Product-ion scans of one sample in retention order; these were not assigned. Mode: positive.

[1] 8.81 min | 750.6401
strong (>30%): 645.4438 750.6374
medium (5-30%): 618.6179 369.3500
weak (<5%): 709.3634 589.3868 636.6263 88.1133 645.5709 439.2813 705.4973 370.3576 600.6183 397.3841 383.2138 645.6502

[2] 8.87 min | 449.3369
strong (>30%): 59.0623 449.3382
medium (5-30%): 445.3692 445.2629
weak (<5%): 445.3099 445.4647 428.3709 403.3567 445.1563 389.3085 386.3511 417.3670 445.3335 59.0871 385.3420 375.3533

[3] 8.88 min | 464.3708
strong (>30%): 449.3365
medium (5-30%): 74.0978 445.3731 464.3680 449.2901 447.1187 419.3344
weak (<5%): 405.3902 149.0241 102.1259

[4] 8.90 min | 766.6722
strong (>30%): 737.6152 737.7495 766.6675
medium (5-30%): 369.3524 632.6310 579.5430 696.6963 88.1126 581.5479 383.3628 737.4966 706.5182 384.3692 737.5453 707.5336 184.0724 720.5822 650.6395 696.5746
weak (<5%): 737.3933 633.6371 702.5738 696.5369 450.2934 737.4395 625.5281 59.0624 580.5344

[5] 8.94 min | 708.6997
strong (>30%): 708.6978
medium (5-30%): 672.6226 59.0623 682.6710
weak (<5%): 664.6587 632.6346 682.5967 264.2678 409.3300 665.4485 650.6484 663.4424 577.5253 411.3467 646.6396

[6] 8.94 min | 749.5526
strong (>30%): 708.6967 749.5476
medium (5-30%): 632.6325 650.6459 672.6288 264.2679
weak (<5%): 708.6141 682.6707 614.6223 370.3521 747.1569 451.3685 369.3507 708.4027 690.6633 708.4949 450.3664 282.2777 506.3549 495.2608 602.6061 706.5177 469.3763

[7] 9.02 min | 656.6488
strong (>30%): 656.6487 632.6352 264.2686 632.5715
medium (5-30%): 439.3817 614.6196 282.2827
weak (<5%): 252.2680 495.4426 602.6230 609.6165 632.4841 467.4059 383.3180 631.5714 591.6193 609.5683 621.5786 368.3853 411.3434 639.4276 633.4921 325.0339

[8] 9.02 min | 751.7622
strong (>30%): 710.3865 656.6500
medium (5-30%): 711.3812 751.7656 632.6314 632.5700 632.6502 102.1295 439.3755 656.5674
weak (<5%): 709.3754 591.3841 88.1121 656.4707 264.2706 411.3443 398.3844 327.0543 694.3704 59.0627 656.6956 383.3200 709.4049 609.3750 286.9920 310.3132 325.0467 656.9625

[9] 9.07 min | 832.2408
strong (>30%): 810.5988
medium (5-30%): 832.2400 184.0724 355.0692 773.5073
weak (<5%): 649.5137 299.0621 627.5309 751.5251 429.0876 239.0928 359.0272 503.1068 415.0392

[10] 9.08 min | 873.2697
strong (>30%): 832.5822 810.6010 184.0730 832.2387 786.6045
medium (5-30%): 832.6982 649.5181 873.2693 773.5028 831.7003 355.0700
weak (<5%): 299.0654 185.0758 831.5721 503.1129 832.3032 239.0934 429.0897 787.5449 833.2142 418.9990 815.6991 811.6012 773.5489 627.5269 832.4728 341.3042

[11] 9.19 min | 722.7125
strong (>30%): 684.6125 722.7137 467.4102
medium (5-30%): 369.3524 439.3781 411.3465 523.4726 59.0621 607.5639 495.4414 551.5055 383.3165 581.5405 184.0750 684.5518
weak (<5%): 705.5774 705.4731 646.6603 687.6119 399.3685 649.6019 684.6650 705.5074 370.3584 451.2186 423.3708 579.5351 383.3792

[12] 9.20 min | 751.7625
strong (>30%): 751.7659 722.4841 722.7130 88.1126
medium (5-30%): 722.5993 646.6469 722.6473 369.3517 607.5717 722.5486 664.6629 705.4830 705.5860 723.4927 264.2649 710.3747 59.0617 684.6230 305.2468 470.3680 734.5421
weak (<5%): 163.0731 383.3588 705.4664 705.5383 319.2268 646.6729 361.1845

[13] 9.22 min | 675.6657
strong (>30%): 640.6301 360.3533
medium (5-30%): 675.6671
weak (<5%): 658.6392

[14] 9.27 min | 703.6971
strong (>30%): 642.6354 703.6973
medium (5-30%): 361.3568 362.3585 360.3532
weak (<5%): 640.6293 641.6332

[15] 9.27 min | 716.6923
strong (>30%): 711.5689 716.6929 703.6987 59.0621
medium (5-30%): 642.6341 343.2217
weak (<5%): 711.6405 709.3152 325.2119 412.3489 703.5878 714.3875 640.6241 711.6857

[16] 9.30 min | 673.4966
strong (>30%): 638.6196
medium (5-30%): 358.3396 370.3530 369.3516 639.6172 371.3568 638.6562 636.5779
weak (<5%): 359.3410 629.0706 149.1302 161.1280 147.1196

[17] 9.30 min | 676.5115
strong (>30%): 641.6306
medium (5-30%): 361.3566 360.3531 640.6292 643.2858 659.6437
weak (<5%): 642.6928 642.9151 639.5807 643.4825 643.0764 643.6721 643.1143 643.8849

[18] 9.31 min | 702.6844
strong (>30%): 641.6312 696.5942 369.3514 702.6895
medium (5-30%): 360.3525 361.3539
weak (<5%): 581.5365 311.2195 293.2100 640.6250 161.1355 343.2597 397.3505 679.5561 147.1156 287.2701 684.5646 215.1767 661.6137 233.2286 333.2028 313.3006 259.2410 229.1957 639.6064 579.5756 315.1954

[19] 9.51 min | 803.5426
strong (>30%): 709.5505 413.2649
medium (5-30%): 803.5452 709.6246 341.2082
weak (<5%): 184.0728 523.5244 369.3509 506.4344 687.5533 301.1407 785.7587 500.6951 522.5250 687.5682 499.6803 743.6142 370.3559 786.7198 743.4592 611.8759 501.6921 610.8673 600.5068 785.5918 505.4284 709.4584 707.3239

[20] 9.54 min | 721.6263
strong (>30%): 579.5322 721.6265
medium (5-30%): 694.6027 369.3540 694.5360 515.4101 413.2683 59.0620 663.5776
weak (<5%): 663.4411 413.2533 329.2208 694.6630 253.2514 663.6110 518.4434 663.5449 532.4174 495.2574 663.6411 612.6353 580.5270

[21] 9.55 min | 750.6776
strong (>30%): 579.5305 750.6697 721.6255 721.4746
medium (5-30%): 694.5420 88.1127 369.3496 721.5870 694.6340 413.2657 580.5332 715.6889 721.6822
weak (<5%): 549.4880 451.2160 579.5671 694.5987 663.5676 607.3700 439.3726 413.2910 732.7118 721.5204 295.2303 580.5542 253.2482 721.5592 663.4647

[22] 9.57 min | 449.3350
strong (>30%): 59.0623 391.2869 436.3443 149.0233
medium (5-30%): 167.0337 149.0391 191.0657 279.1680 261.1045
weak (<5%): 279.1541 276.9302 209.0811 177.0417

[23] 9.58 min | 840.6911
strong (>30%): 840.6924 795.6285 784.5873
medium (5-30%): 197.0799 599.5026 543.4417 478.3856
weak (<5%): 184.0736 545.4560 601.5208 763.5977 263.1243 519.4391 823.6749 535.3728 777.6267 569.4567 602.5421 597.4793 822.5562 725.4951 784.6929 196.1010 775.5507 782.5924 699.5428 823.7003 189.1640

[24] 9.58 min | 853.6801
strong (>30%): 840.6999 853.6830 795.6330
medium (5-30%): 784.5819 543.4430 59.0624 599.5017 823.6818 597.4822 569.4605 545.4567
weak (<5%): 840.5698 184.0737 780.5320 840.7945 197.0823 784.6284 782.5704 337.2707 547.4726 478.3817 595.4680 775.5480 599.4811 840.6116 808.5421 795.7349 793.5388

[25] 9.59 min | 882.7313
strong (>30%): 853.6825 882.7297 840.6995 795.6301
medium (5-30%): 784.5772 599.5033 853.7745 865.6929 543.4401 597.4868 545.4628 184.0753
weak (<5%): 840.6247 853.7347 784.6231 88.1131 822.5815 337.2799 853.6190 823.7345 609.5103 853.4948 853.5413 847.7731 822.6562 601.5156 595.5421 795.6696

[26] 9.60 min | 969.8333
strong (>30%): 890.7812 969.8399 591.4985 617.5162 577.5198
medium (5-30%): 873.7550 890.7169 603.5377 184.0733 575.5050
weak (<5%): 890.5624 593.5110 890.5225 589.4791 623.4954 934.7810 685.5586 606.5504 545.4574 569.4601 279.2285 882.7521 909.6333 625.5143 882.7383 571.4792 808.5771 855.7446

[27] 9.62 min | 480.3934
strong (>30%): 383.3315
medium (5-30%): 88.1126 480.3929 89.1156
weak (<5%): 365.3160 383.2453 408.9874 463.3616 383.3733 445.3698 383.0519 383.2695

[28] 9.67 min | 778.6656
strong (>30%): 764.6761 778.6588 743.6225 760.5849 764.5991 761.6311 491.3387
medium (5-30%): 491.4098 575.5016 467.4099 579.5381 577.5115 271.0475 549.4851 465.3915 184.0751 731.5754 522.5200 760.7443 255.0544 239.0568 617.1710 493.4187 261.0235 764.7683
weak (<5%): 479.3132 617.1862 760.6400

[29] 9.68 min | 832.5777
strong (>30%): 810.6002 832.5823
medium (5-30%): 184.0728 773.5085 649.5157
weak (<5%): 743.6223 627.5245

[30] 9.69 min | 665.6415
strong (>30%): 492.4055 475.2975 475.3141
medium (5-30%): 367.3210 647.6505 419.2216 369.3554 648.5577 339.2890 363.1696 307.1104 251.0430
weak (<5%): 167.0328 59.0625

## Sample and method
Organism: Mus musculus
Treatment: maternal Western high-fat diet, no BPA
Material: plasma
Time: 10 months
Data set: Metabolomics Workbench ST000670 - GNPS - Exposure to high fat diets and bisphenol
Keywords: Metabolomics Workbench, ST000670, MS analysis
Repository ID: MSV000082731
